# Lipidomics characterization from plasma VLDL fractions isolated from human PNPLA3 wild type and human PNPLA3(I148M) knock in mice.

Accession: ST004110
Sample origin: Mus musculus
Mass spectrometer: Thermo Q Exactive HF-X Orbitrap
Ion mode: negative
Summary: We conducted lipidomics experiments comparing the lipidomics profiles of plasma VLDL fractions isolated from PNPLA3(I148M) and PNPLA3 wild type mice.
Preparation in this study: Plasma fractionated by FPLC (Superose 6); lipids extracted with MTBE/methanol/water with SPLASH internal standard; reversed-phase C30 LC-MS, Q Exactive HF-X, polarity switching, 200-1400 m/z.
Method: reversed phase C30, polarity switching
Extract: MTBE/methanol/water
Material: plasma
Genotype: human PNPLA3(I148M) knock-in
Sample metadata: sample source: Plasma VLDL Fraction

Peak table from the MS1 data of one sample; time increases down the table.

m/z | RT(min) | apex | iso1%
1095.853 | 15.03 | 6.7e4 | -
719.587 | 15.03 | 6.4e4 | -
288.937 | 15.05 | 8.3e4 | -
414.125 | 15.05 | 6.2e4 | -
440.889 | 15.07 | 5.9e4 | -
500.907 | 15.08 | 6.5e4 | -
231.110 | 15.08 | 5.5e4 | -
236.106 | 15.08 | 4.7e4 | -
237.076 | 15.10 | 8.7e4 | -
362.942 | 15.11 | 8.5e4 | -
770.961 | 15.11 | 6.9e4 | -
371.902 | 15.11 | 6.8e4 | -
456.897 | 15.11 | 6.6e4 | -
249.964 | 15.13 | 1.9e5 | -
369.103 | 15.13 | 8.3e4 | -
284.943 | 15.13 | 7.5e4 | -
231.049 | 15.13 | 5.3e4 | -
236.930 | 15.14 | 1.1e5 | -
249.120 | 15.14 | 8.6e4 | -
482.958 | 15.14 | 8.3e4 | -
301.115 | 15.14 | 6.6e4 | -
840.946 | 15.16 | 7.7e4 | -
484.955 | 15.16 | 7.3e4 | -
247.794 | 15.16 | 7.2e4 | -
731.623 | 15.16 | 7.1e4 | -
212.965 | 15.17 | 5.3e4 | -
495.479 | 15.20 | 7.7e4 | -
227.028 | 15.20 | 6.2e4 | -
315.082 | 15.20 | 5.9e4 | -
369.103 | 15.22 | 9.1e4 | -
550.881 | 15.22 | 8.0e4 | -
568.894 | 15.22 | 6.8e4 | -
278.111 | 15.23 | 6.7e4 | -
642.807 | 15.25 | 7.0e4 | -
701.585 | 15.26 | 7.8e4 | -
393.944 | 15.26 | 6.7e4 | -
550.945 | 15.28 | 9.3e4 | -
507.208 | 15.28 | 5.9e4 | -
735.583 | 15.29 | 1.1e5 | -
552.943 | 15.29 | 7.0e4 | -
652.829 | 15.30 | 8.2e4 | -
467.949 | 15.30 | 6.3e4 | -
249.964 | 15.32 | 1.5e5 | -
555.498 | 15.33 | 5.5e4 | -
288.936 | 15.35 | 8.2e4 | -
357.115 | 15.35 | 8.0e4 | -
411.385 | 15.35 | 6.4e4 | -
216.118 | 15.35 | 5.9e4 | -
248.938 | 15.36 | 1.5e5 | -
300.082 | 15.36 | 8.2e4 | -
248.827 | 15.36 | 8.2e4 | -
253.145 | 15.38 | 8.9e4 | -
582.909 | 15.39 | 8.2e4 | -
562.874 | 15.39 | 7.5e4 | -
225.897 | 15.39 | 7.3e4 | -
239.903 | 15.39 | 5.6e4 | -
203.060 | 15.41 | 6.0e4 | -
482.958 | 15.42 | 8.8e4 | -
616.870 | 15.42 | 7.5e4 | -
314.909 | 15.42 | 7.2e4 | -
372.127 | 15.42 | 6.9e4 | -
232.932 | 15.42 | 6.8e4 | -
484.956 | 15.42 | 6.2e4 | -
311.048 | 15.42 | 6.0e4 | -
514.922 | 15.42 | 5.6e4 | -
208.049 | 15.42 | 5.2e4 | -
346.997 | 15.47 | 9.5e4 | -
329.158 | 15.47 | 7.2e4 | -
209.154 | 15.47 | 5.5e4 | -
414.125 | 15.47 | 5.0e4 | -
642.807 | 15.48 | 7.1e4 | -
758.944 | 15.48 | 6.3e4 | -
484.446 | 15.48 | 6.2e4 | -
248.830 | 15.51 | 1.0e5 | -
245.989 | 15.51 | 7.9e4 | -
507.208 | 15.51 | 7.6e4 | -
244.993 | 15.51 | 5.9e4 | -
610.843 | 15.51 | 5.3e4 | -
371.902 | 15.51 | 5.2e4 | -
249.964 | 15.53 | 1.5e5 | -
224.960 | 15.53 | 1.5e5 | -
582.882 | 15.53 | 9.5e4 | -
393.944 | 15.53 | 5.3e4 | -
357.117 | 15.54 | 8.7e4 | -
231.110 | 15.54 | 8.1e4 | -
219.099 | 15.54 | 5.4e4 | -
350.868 | 15.55 | 1.2e5 | -
455.152 | 15.55 | 8.2e4 | -
203.060 | 15.55 | 5.6e4 | -
362.942 | 15.58 | 9.7e4 | -
262.990 | 15.58 | 7.3e4 | -
218.078 | 15.58 | 7.1e4 | -
249.964 | 15.61 | 1.2e5 | -
317.097 | 15.63 | 7.5e4 | -
509.494 | 15.63 | 6.7e4 | -
231.049 | 15.63 | 5.8e4 | -
413.091 | 15.64 | 7.2e4 | -
231.110 | 15.66 | 7.0e4 | -
357.153 | 15.67 | 7.9e4 | -
455.411 | 15.67 | 7.8e4 | -
555.499 | 15.67 | 5.9e4 | -
249.214 | 15.69 | 1.0e5 | -
278.111 | 15.69 | 9.4e4 | -
582.881 | 15.69 | 6.5e4 | -
239.903 | 15.69 | 6.4e4 | -
232.932 | 15.70 | 1.0e5 | -
249.119 | 15.70 | 1.0e5 | -
396.892 | 15.70 | 7.6e4 | -
249.964 | 15.72 | 1.3e5 | -
540.858 | 15.72 | 9.9e4 | -
372.127 | 15.72 | 7.8e4 | -
454.436 | 15.73 | 6.6e4 | -
284.943 | 15.73 | 6.5e4 | -
358.087 | 15.75 | 6.5e4 | -
357.116 | 15.76 | 9.6e4 | -
262.990 | 15.76 | 8.4e4 | -
610.843 | 15.76 | 8.2e4 | -
685.590 | 15.78 | 1.2e5 | -
371.902 | 15.78 | 8.4e4 | -
369.103 | 15.78 | 8.2e4 | -
228.905 | 15.78 | 8.2e4 | -
230.041 | 15.78 | 6.8e4 | -
301.527 | 15.78 | 6.3e4 | -
468.450 | 15.78 | 6.2e4 | -
425.401 | 15.79 | 1.2e5 | -
399.960 | 15.79 | 8.0e4 | -
301.115 | 15.79 | 7.9e4 | -
203.060 | 15.79 | 6.6e4 | -
224.961 | 15.82 | 1.6e5 | -
232.932 | 15.82 | 1.5e5 | -
209.927 | 15.82 | 1.0e5 | -
362.876 | 15.83 | 1.5e5 | -
290.120 | 15.83 | 9.2e4 | -
484.955 | 15.83 | 8.4e4 | -
237.076 | 15.83 | 7.9e4 | -
1029.873 | 15.83 | 6.6e4 | -
701.586 | 15.83 | 6.2e4 | -
642.807 | 15.85 | 7.6e4 | -
762.602 | 15.85 | 6.0e4 | -
414.125 | 15.86 | 6.9e4 | -
329.159 | 15.88 | 8.2e4 | -
507.208 | 15.89 | 8.9e4 | -
209.154 | 15.89 | 8.3e4 | -
287.070 | 15.89 | 7.3e4 | -
304.914 | 15.91 | 1.2e5 | -
357.153 | 15.91 | 9.1e4 | -
793.630 | 15.91 | 9.0e4 | -
372.127 | 15.91 | 8.9e4 | -
552.943 | 15.91 | 8.2e4 | -
235.919 | 15.91 | 7.8e4 | -
415.925 | 15.91 | 7.6e4 | -
358.086 | 15.91 | 6.4e4 | -
230.098 | 15.91 | 6.0e4 | -
568.893 | 15.92 | 1.0e5 | -
840.946 | 15.92 | 7.2e4 | -
583.531 | 15.92 | 7.2e4 | -
454.436 | 15.92 | 5.2e4 | -
538.927 | 15.94 | 1.1e5 | -
202.918 | 15.94 | 1.0e5 | -
550.945 | 15.94 | 8.6e4 | -
249.964 | 15.95 | 1.9e5 | -
582.909 | 15.95 | 9.3e4 | -
313.047 | 15.95 | 8.7e4 | -
472.936 | 15.95 | 8.3e4 | -
814.602 | 15.98 | 1.1e5 | -
688.958 | 15.98 | 1.1e5 | -
500.907 | 15.98 | 8.5e4 | -
455.152 | 15.98 | 7.8e4 | -
208.073 | 15.98 | 7.2e4 | -
245.989 | 15.98 | 6.7e4 | -
227.028 | 15.98 | 6.6e4 | -
466.945 | 15.98 | 6.5e4 | -
509.495 | 15.98 | 5.9e4 | -
204.970 | 15.98 | 4.8e4 | -
346.997 | 16.00 | 1.2e5 | -
355.087 | 16.00 | 9.4e4 | -
372.128 | 16.00 | 8.7e4 | -
203.060 | 16.00 | 5.8e4 | -
250.160 | 16.01 | 9.4e4 | -
247.795 | 16.01 | 8.6e4 | -
413.091 | 16.01 | 6.8e4 | -
229.108 | 16.01 | 4.7e4 | -
301.115 | 16.02 | 8.7e4 | -
534.932 | 16.02 | 6.9e4 | -
231.048 | 16.04 | 7.0e4 | -
212.988 | 16.04 | 6.3e4 | -
638.812 | 16.05 | 5.5e4 | -
300.082 | 16.08 | 8.2e4 | -
536.864 | 16.10 | 1.0e5 | -
468.451 | 16.10 | 7.1e4 | -
266.910 | 16.10 | 6.4e4 | -
259.936 | 16.11 | 1.2e5 | -
455.411 | 16.11 | 9.3e4 | -
287.070 | 16.11 | 7.8e4 | -
539.505 | 16.11 | 7.6e4 | -
396.892 | 16.11 | 7.3e4 | -
262.990 | 16.13 | 9.0e4 | -
497.459 | 16.13 | 7.1e4 | -
414.125 | 16.14 | 8.1e4 | -
719.588 | 16.14 | 6.1e4 | -
411.385 | 16.14 | 6.0e4 | -
249.964 | 16.16 | 1.7e5 | -
482.958 | 16.16 | 8.6e4 | -
228.905 | 16.16 | 6.3e4 | -
236.930 | 16.17 | 1.6e5 | -
350.868 | 16.17 | 1.3e5 | -
224.957 | 16.17 | 1.2e5 | -
677.546 | 16.17 | 8.6e4 | -
288.936 | 16.17 | 8.4e4 | -
225.897 | 16.17 | 8.0e4 | -
507.208 | 16.19 | 7.8e4 | -
358.087 | 16.19 | 6.9e4 | -
609.559 | 16.20 | 1.0e5 | -
756.946 | 16.20 | 9.7e4 | -
329.159 | 16.20 | 5.9e4 | -
624.860 | 16.22 | 1.0e5 | -
652.829 | 16.22 | 7.8e4 | -
208.050 | 16.22 | 5.7e4 | -
357.153 | 16.23 | 1.1e5 | -
523.510 | 16.23 | 7.4e4 | -
317.097 | 16.25 | 9.8e4 | -
212.988 | 16.25 | 5.3e4 | -
249.964 | 16.26 | 1.5e5 | -
731.623 | 16.26 | 8.1e4 | -
230.098 | 16.27 | 5.6e4 | -
231.049 | 16.27 | 5.4e4 | -
539.505 | 16.29 | 1.1e5 | -
602.854 | 16.29 | 7.9e4 | -
484.446 | 16.29 | 5.6e4 | -
355.087 | 16.30 | 9.1e4 | -
583.530 | 16.30 | 8.0e4 | -
349.875 | 16.30 | 6.8e4 | -
482.467 | 16.30 | 6.0e4 | -
248.730 | 16.32 | 1.7e5 | -
249.214 | 16.32 | 1.2e5 | -
540.858 | 16.32 | 8.8e4 | -
315.082 | 16.32 | 6.8e4 | -
311.169 | 16.33 | 1.0e5 | -
208.073 | 16.33 | 7.6e4 | -
506.872 | 16.33 | 5.8e4 | -
467.948 | 16.33 | 5.7e4 | -
616.870 | 16.35 | 6.4e4 | -
203.060 | 16.36 | 7.9e4 | -
610.843 | 16.36 | 7.9e4 | -
500.907 | 16.36 | 6.3e4 | -
793.630 | 16.36 | 5.5e4 | -
216.118 | 16.38 | 7.3e4 | -
209.927 | 16.38 | 5.7e4 | -
920.952 | 16.38 | 5.2e4 | -
350.868 | 16.39 | 1.1e5 | -
456.898 | 16.39 | 7.4e4 | -
248.933 | 16.42 | 1.0e5 | -
528.471 | 16.42 | 8.7e4 | -
224.961 | 16.44 | 1.4e5 | -
225.897 | 16.44 | 8.2e4 | -
582.909 | 16.44 | 8.2e4 | -
640.810 | 16.44 | 6.3e4 | -
329.159 | 16.45 | 6.6e4 | -
399.960 | 16.45 | 6.4e4 | -
396.892 | 16.45 | 5.9e4 | -
562.875 | 16.47 | 6.7e4 | -
497.459 | 16.48 | 6.9e4 | -
690.956 | 16.48 | 5.6e4 | -
455.411 | 16.49 | 8.5e4 | -
288.937 | 16.49 | 6.0e4 | -
301.525 | 16.49 | 5.2e4 | -
582.882 | 16.51 | 9.5e4 | -
349.875 | 16.51 | 7.5e4 | -
458.895 | 16.51 | 6.5e4 | -
454.436 | 16.51 | 6.3e4 | -
466.945 | 16.51 | 5.5e4 | -
709.647 | 16.54 | 1.1e5 | -
427.157 | 16.54 | 7.9e4 | -
840.946 | 16.55 | 9.8e4 | -
230.041 | 16.55 | 7.8e4 | -
209.154 | 16.55 | 7.2e4 | -
239.903 | 16.55 | 5.9e4 | -
550.881 | 16.57 | 9.1e4 | -
227.028 | 16.57 | 6.3e4 | -
249.964 | 16.58 | 2.0e5 | -
550.945 | 16.58 | 7.9e4 | -
358.086 | 16.58 | 7.6e4 | -
482.466 | 16.58 | 7.6e4 | -
371.902 | 16.58 | 7.4e4 | -
317.966 | 16.58 | 6.6e4 | -
652.829 | 16.60 | 1.0e5 | -
638.813 | 16.60 | 8.3e4 | -
287.070 | 16.60 | 7.7e4 | -
235.919 | 16.61 | 8.4e4 | -
266.911 | 16.61 | 5.6e4 | -
224.958 | 16.64 | 1.5e5 | -
762.603 | 16.64 | 8.5e4 | -
237.931 | 16.64 | 4.9e4 | -
231.049 | 16.66 | 6.8e4 | -
245.989 | 16.67 | 8.8e4 | -
590.899 | 16.67 | 6.6e4 | -
231.110 | 16.69 | 9.3e4 | -
537.526 | 16.69 | 7.6e4 | -
301.525 | 16.69 | 6.5e4 | -
249.118 | 16.70 | 8.6e4 | -
357.116 | 16.71 | 1.0e5 | -
344.091 | 16.71 | 7.7e4 | -
582.882 | 16.73 | 7.8e4 | -
840.947 | 16.74 | 8.6e4 | -
497.459 | 16.74 | 7.2e4 | -
471.943 | 16.74 | 7.0e4 | -
294.179 | 16.74 | 6.8e4 | -
554.939 | 16.74 | 5.6e4 | -
248.828 | 16.76 | 1.0e5 | -
216.118 | 16.76 | 8.1e4 | -
247.795 | 16.76 | 7.3e4 | -
567.537 | 16.76 | 5.9e4 | -
329.158 | 16.79 | 9.1e4 | -
552.942 | 16.79 | 8.2e4 | -
793.631 | 16.79 | 7.7e4 | -
640.811 | 16.79 | 7.0e4 | -
228.906 | 16.79 | 6.9e4 | -
699.497 | 16.79 | 6.0e4 | -
239.903 | 16.80 | 6.9e4 | -
238.008 | 16.82 | 9.7e4 | -
266.910 | 16.82 | 8.6e4 | -
372.127 | 16.82 | 8.0e4 | -
288.936 | 16.82 | 7.2e4 | -
300.082 | 16.83 | 1.1e5 | -
249.116 | 16.83 | 8.7e4 | -
346.997 | 16.83 | 8.7e4 | -
413.091 | 16.83 | 7.9e4 | -
472.936 | 16.83 | 7.0e4 | -
454.436 | 16.86 | 6.7e4 | -
770.961 | 16.88 | 9.6e4 | -
536.864 | 16.88 | 8.0e4 | -
287.070 | 16.88 | 6.9e4 | -
208.049 | 16.88 | 6.1e4 | -
224.961 | 16.89 | 1.6e5 | -
758.943 | 16.89 | 8.9e4 | -
249.214 | 16.91 | 1.2e5 | -
455.411 | 16.91 | 9.7e4 | -
425.401 | 16.91 | 7.7e4 | -
317.966 | 16.92 | 8.9e4 | -
208.073 | 16.92 | 8.0e4 | -
793.631 | 16.92 | 6.9e4 | -
427.157 | 16.92 | 6.8e4 | -
247.794 | 16.94 | 8.2e4 | -
236.106 | 16.94 | 7.1e4 | -
349.875 | 16.95 | 7.2e4 | -
1029.874 | 16.95 | 6.6e4 | -
228.964 | 16.95 | 5.8e4 | -
514.922 | 16.96 | 5.6e4 | -
355.087 | 16.98 | 9.9e4 | -
249.118 | 16.98 | 8.9e4 | -
690.956 | 16.98 | 7.8e4 | -
616.870 | 16.98 | 7.5e4 | -
250.981 | 16.99 | 1.4e5 | -
225.897 | 16.99 | 1.2e5 | -
232.932 | 16.99 | 1.0e5 | -
468.451 | 16.99 | 8.5e4 | -
396.892 | 16.99 | 8.4e4 | -
301.115 | 16.99 | 7.0e4 | -
371.169 | 16.99 | 6.6e4 | -
528.470 | 17.01 | 8.6e4 | -
258.917 | 17.01 | 7.7e4 | -
610.842 | 17.01 | 7.5e4 | -
762.604 | 17.01 | 6.1e4 | -
358.899 | 17.02 | 1.6e5 | -
312.911 | 17.02 | 1.0e5 | -
247.984 | 17.04 | 1.1e5 | -
239.903 | 17.04 | 8.9e4 | -
230.042 | 17.04 | 7.5e4 | -
500.439 | 17.05 | 8.0e4 | -
650.868 | 17.05 | 5.8e4 | -
278.111 | 17.07 | 7.7e4 | -
582.882 | 17.07 | 7.5e4 | -
227.028 | 17.07 | 6.5e4 | -
492.857 | 17.07 | 5.1e4 | -
731.623 | 17.08 | 9.5e4 | -
512.478 | 17.08 | 8.1e4 | -
703.591 | 17.08 | 7.7e4 | -
386.130 | 17.10 | 9.4e4 | -
719.588 | 17.10 | 6.5e4 | -
228.905 | 17.10 | 5.6e4 | -
693.653 | 17.11 | 1.3e5 | -
287.070 | 17.11 | 1.1e5 | -
540.858 | 17.11 | 1.0e5 | -
245.989 | 17.11 | 8.0e4 | -
525.491 | 17.11 | 7.5e4 | -
590.898 | 17.11 | 7.0e4 | -
264.934 | 17.11 | 6.7e4 | -
286.116 | 17.11 | 6.6e4 | -
249.964 | 17.15 | 1.7e5 | -
285.909 | 17.18 | 1.2e5 | -
582.909 | 17.18 | 9.4e4 | -
371.902 | 17.18 | 9.3e4 | -
482.958 | 17.18 | 7.4e4 | -
262.990 | 17.18 | 6.9e4 | -
427.972 | 17.18 | 5.9e4 | -
840.946 | 17.20 | 7.8e4 | -
611.561 | 17.21 | 7.0e4 | -
301.526 | 17.21 | 6.2e4 | -
468.451 | 17.23 | 1.1e5 | -
248.826 | 17.23 | 9.3e4 | -
